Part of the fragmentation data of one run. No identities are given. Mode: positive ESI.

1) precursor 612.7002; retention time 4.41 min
ions <- data.frame(masses = c(102.0667, 117.0906, 124.0795, 133.0854, 134.0887, 144.0758, 146.0922, 155.0974, 166.0869, 175.0947, 177.1111, 178.1144, 199.1231, 204.0864, 210.1143, 221.1367, 222.1411, 243.1478, 265.1621, 287.1757, 309.1907, 612.7041),
  heights = c(30, 10, 33, 100, 10, 21, 23, 37, 13, 10, 90, 12, 31, 10, 18, 46, 10, 34, 32, 18, 15, 16))

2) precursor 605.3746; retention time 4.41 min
ions <- data.frame(masses = c(102.0667, 124.0807, 131.0669, 133.0851, 134.0879, 144.0741, 146.0920, 155.0980, 156.0755, 162.1113, 168.1058, 177.1128, 199.1250, 221.1378, 243.1512, 254.1416, 265.1629, 283.1717, 309.1892, 567.3459, 603.2763, 603.3734),
  heights = c(20, 13, 10, 97, 10, 16, 15, 37, 12, 10, 11, 100, 42, 59, 36, 11, 25, 10, 10, 12, 18, 40))

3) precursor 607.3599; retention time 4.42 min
ions <- data.frame(masses = c(102.0670, 117.0909, 124.0804, 133.0853, 146.0930, 155.0970, 168.1053, 175.0959, 177.1115, 178.1162, 188.1032, 190.1170, 199.1237, 210.1148, 212.1330, 221.1371, 230.1503, 243.1496, 265.1629, 287.1715, 309.1907, 604.3783),
  heights = c(31, 10, 36, 100, 12, 31, 13, 11, 77, 12, 12, 9, 55, 15, 13, 78, 9, 39, 23, 12, 15, 16))

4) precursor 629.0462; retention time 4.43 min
ions <- data.frame(masses = c(102.0678, 124.0804, 133.0852, 134.0905, 144.0773, 146.0932, 155.0973, 177.1107, 188.1018, 199.1223, 210.1156, 221.1369, 222.1384, 232.1279, 243.1496, 265.1645, 295.6870, 309.1902, 331.1959, 343.1533, 353.2184, 627.3732),
  heights = c(29, 16, 100, 11, 15, 19, 17, 83, 12, 36, 14, 57, 12, 19, 26, 24, 12, 12, 12, 10, 10, 13))

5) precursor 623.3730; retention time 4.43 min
ions <- data.frame(masses = c(102.0670, 124.0797, 133.0846, 142.0894, 146.0930, 155.0974, 168.1076, 177.1108, 178.1158, 190.1168, 199.1246, 219.1207, 221.1362, 243.1501, 265.1637, 309.1930, 353.2142, 355.2607, 373.2721, 477.9862, 540.0027, 558.0066),
  heights = c(16, 18, 100, 10, 19, 43, 14, 89, 14, 21, 50, 10, 54, 46, 35, 18, 13, 12, 15, 12, 19, 9))

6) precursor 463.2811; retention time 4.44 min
ions <- data.frame(masses = c(107.0820, 130.0490, 133.0851, 144.1015, 146.0949, 148.0601, 149.0971, 177.1099, 181.1587, 182.0791, 182.1585, 197.1373, 236.0855, 257.1526, 283.1884, 284.1875, 338.1176, 373.2720, 426.2706, 442.2735, 461.2598, 463.2809),
  heights = c(4, 6, 10, 9, 7, 7, 4, 15, 6, 5, 4, 4, 5, 6, 8, 4, 6, 5, 5, 5, 8, 100))

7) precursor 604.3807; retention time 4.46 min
ions <- data.frame(masses = c(133.0851, 155.0939, 177.1139, 185.1642, 221.1366, 231.1711, 301.1516, 313.6910, 314.1885, 327.6866, 344.2529, 353.2263, 362.2184, 376.2176, 376.7172, 377.2197, 432.7538, 489.2965, 489.8046, 538.8335, 539.3382, 604.3790),
  heights = c(11, 10, 14, 20, 20, 21, 23, 15, 14, 18, 11, 12, 30, 29, 22, 13, 12, 36, 12, 23, 26, 100))

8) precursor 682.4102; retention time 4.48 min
ions <- data.frame(masses = c(102.0664, 133.0855, 134.0884, 144.0756, 155.0993, 161.1148, 168.1053, 177.1122, 188.0998, 199.1254, 221.1373, 232.1282, 243.1507, 263.1425, 265.1649, 287.1751, 298.1651, 309.1895, 315.1934, 371.2257, 462.1991, 680.4081),
  heights = c(23, 100, 10, 16, 11, 9, 13, 86, 13, 31, 75, 10, 23, 10, 31, 19, 9, 10, 9, 9, 14, 10))

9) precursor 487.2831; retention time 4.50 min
ions <- data.frame(masses = c(105.0679, 107.0854, 130.0839, 133.0864, 136.0752, 144.0999, 155.1025, 159.1166, 163.1496, 177.0773, 179.1085, 181.1027, 188.1559, 205.1657, 218.1069, 239.1498, 290.1030, 428.2215, 432.2998, 452.2722, 485.2686, 487.2838),
  heights = c(4, 4, 5, 6, 5, 6, 3, 4, 4, 4, 4, 4, 3, 3, 3, 3, 5, 3, 3, 3, 3, 100))

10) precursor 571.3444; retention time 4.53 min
ions <- data.frame(masses = c(102.0674, 124.0802, 133.0859, 144.0773, 146.0929, 155.0986, 166.0897, 168.1074, 177.1126, 188.1029, 190.1196, 199.1245, 221.1392, 222.1430, 232.1272, 243.1514, 254.1407, 265.1655, 276.1541, 285.8489, 309.1887, 353.2191),
  heights = c(32, 23, 83, 9, 24, 42, 20, 17, 100, 12, 8, 23, 55, 8, 10, 30, 8, 18, 13, 9, 17, 12))

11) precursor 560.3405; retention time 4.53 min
ions <- data.frame(masses = c(102.0669, 111.0752, 124.0799, 133.0860, 146.0925, 155.0996, 166.0914, 168.1047, 175.0945, 177.1124, 178.1148, 190.1188, 199.1238, 221.1381, 232.1283, 243.1505, 265.1638, 298.1700, 309.1888, 320.1778, 353.2127, 558.3455),
  heights = c(31, 9, 32, 81, 21, 32, 21, 14, 19, 100, 13, 9, 29, 47, 11, 25, 14, 9, 9, 9, 11, 11))

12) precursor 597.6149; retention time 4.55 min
ions <- data.frame(masses = c(102.0675, 124.0816, 133.0860, 144.0765, 146.0928, 155.0985, 166.0900, 168.1064, 175.0957, 177.1121, 188.1025, 190.1199, 199.1248, 210.1180, 212.1312, 221.1382, 243.1514, 254.1403, 265.1646, 287.1738, 309.1920, 353.2148),
  heights = c(29, 31, 78, 11, 26, 37, 9, 24, 7, 100, 7, 10, 45, 12, 8, 50, 24, 7, 28, 7, 17, 11))

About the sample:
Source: Homo sapiens
Acquired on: maXis
Study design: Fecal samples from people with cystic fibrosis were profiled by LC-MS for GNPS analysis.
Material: feces
Clinical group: cystic fibrosis
Title: CF Fecal study
